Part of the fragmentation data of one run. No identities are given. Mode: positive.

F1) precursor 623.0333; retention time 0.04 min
125.991 / 4 | 204.975 / 3 | 245.939 / 3 | 269.939 / 5 | 274.935 / 4 | 287.948 / 5 | 289.945 / 8 | 290.929 / 5 | 291.935 / 3 | 292.928 / 4 | 311.943 / 3 | 329.954 / 4 | 331.952 / 11 | 333.950 / 4 | 351.957 / 9 | 353.956 / 5 | 371.965 / 3 | 373.965 / 4 | 391.973 / 3 | 393.971 / 26 | 395.966 / 4 | 413.977 / 17 | 415.972 / 16 | 416.960 / 3 | 455.985 / 20 | 457.983 / 7 | 475.993 / 25 | 477.990 / 39 | 478.983 / 5 | 540.005 / 100 | 541.011 / 14 | 558.018 / 38 | 559.025 / 4 | 623.033 / 96

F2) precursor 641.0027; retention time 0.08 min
332.081 / 19 | 495.113 / 16 | 516.928 / 16 | 519.993 / 19 | 582.028 / 28 | 602.026 / 100 | 603.035 / 28 | 604.004 / 30

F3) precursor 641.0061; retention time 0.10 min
357.197 / 10 | 538.016 / 15 | 540.020 / 14 | 582.999 / 13 | 601.903 / 11 | 602.028 / 100 | 603.019 / 16

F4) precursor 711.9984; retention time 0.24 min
106.958 / 9 | 135.002 / 4 | 158.968 / 25 | 174.946 / 11 | 200.953 / 5 | 226.883 / 7 | 226.950 / 100 | 242.888 / 6 | 242.925 / 40 | 248.928 / 4 | 251.882 / 4 | 258.903 / 7 | 288.918 / 4 | 294.929 / 7 | 296.934 / 5 | 304.890 / 17 | 305.975 / 4 | 310.900 / 5 | 362.883 / 5 | 362.914 / 12 | 378.883 / 6 | 404.895 / 4 | 420.874 / 4 | 430.912 / 22 | 434.880 / 4 | 446.878 / 4 | 448.880 / 4 | 621.975 / 6 | 634.896 / 4 | 643.856 / 7 | 643.999 / 21 | 644.979 / 4 | 709.010 / 4

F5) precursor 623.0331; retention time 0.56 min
204.975 / 5 | 245.938 / 3 | 269.938 / 5 | 274.932 / 4 | 287.946 / 6 | 289.943 / 9 | 290.930 / 5 | 291.935 / 5 | 329.962 / 4 | 331.955 / 13 | 333.951 / 4 | 349.965 / 5 | 351.959 / 9 | 352.946 / 4 | 353.958 / 5 | 373.964 / 5 | 391.973 / 4 | 393.971 / 28 | 395.968 / 5 | 413.976 / 16 | 415.970 / 14 | 416.955 / 5 | 455.988 / 20 | 457.985 / 7 | 475.994 / 24 | 477.988 / 39 | 478.988 / 6 | 540.007 / 100 | 541.009 / 12 | 558.017 / 38 | 559.016 / 5 | 623.031 / 97

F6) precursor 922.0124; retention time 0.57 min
159.013 / 4 | 264.017 / 4 | 644.043 / 4 | 922.016 / 100

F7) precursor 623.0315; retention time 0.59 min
125.994 / 4 | 247.935 / 3 | 269.939 / 4 | 274.932 / 3 | 287.943 / 4 | 289.942 / 6 | 290.929 / 5 | 291.939 / 5 | 311.946 / 4 | 329.956 / 4 | 331.953 / 12 | 333.947 / 4 | 349.961 / 4 | 351.959 / 8 | 352.943 / 4 | 353.956 / 4 | 373.960 / 4 | 391.975 / 3 | 393.970 / 21 | 395.968 / 5 | 413.975 / 15 | 415.972 / 16 | 416.965 / 4 | 455.987 / 21 | 457.983 / 7 | 475.993 / 22 | 477.991 / 41 | 478.988 / 4 | 540.006 / 100 | 541.011 / 13 | 558.016 / 29 | 559.024 / 4 | 623.031 / 88

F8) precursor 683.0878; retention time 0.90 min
477.991 / 4 | 539.998 / 7 | 621.827 / 6 | 621.939 / 17 | 622.025 / 100 | 623.031 / 15 | 640.994 / 4

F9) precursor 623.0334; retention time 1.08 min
125.992 / 5 | 245.938 / 4 | 248.981 / 4 | 269.940 / 5 | 287.950 / 5 | 289.944 / 7 | 290.929 / 5 | 291.937 / 4 | 331.954 / 13 | 333.952 / 5 | 349.967 / 4 | 351.962 / 9 | 352.946 / 4 | 353.956 / 6 | 373.964 / 4 | 393.970 / 25 | 395.966 / 5 | 411.983 / 4 | 413.977 / 19 | 415.971 / 14 | 455.988 / 22 | 457.981 / 7 | 475.995 / 27 | 477.989 / 40 | 478.988 / 5 | 540.006 / 99 | 541.009 / 12 | 558.016 / 33 | 559.027 / 4 | 623.032 / 100

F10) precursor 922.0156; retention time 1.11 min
183.063 / 3 | 301.126 / 3 | 421.977 / 3 | 644.018 / 4 | 703.943 / 3 | 790.007 / 5 | 922.013 / 100

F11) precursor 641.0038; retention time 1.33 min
129.831 / 20 | 265.056 / 24 | 277.178 / 20 | 529.929 / 21 | 601.990 / 89 | 602.025 / 100

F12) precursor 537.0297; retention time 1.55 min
160.996 / 9 | 179.008 / 8 | 215.028 / 11 | 220.100 / 5 | 222.990 / 18 | 240.937 / 5 | 241.002 / 100 | 242.010 / 6 | 259.010 / 21 | 313.031 / 5 | 337.991 / 6 | 370.979 / 8 | 389.017 / 9

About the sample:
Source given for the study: animalia
Mass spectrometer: maXis
Preparation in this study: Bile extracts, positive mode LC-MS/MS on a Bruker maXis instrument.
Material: bile
Method: positive mode LC-MS/MS, maXis
Data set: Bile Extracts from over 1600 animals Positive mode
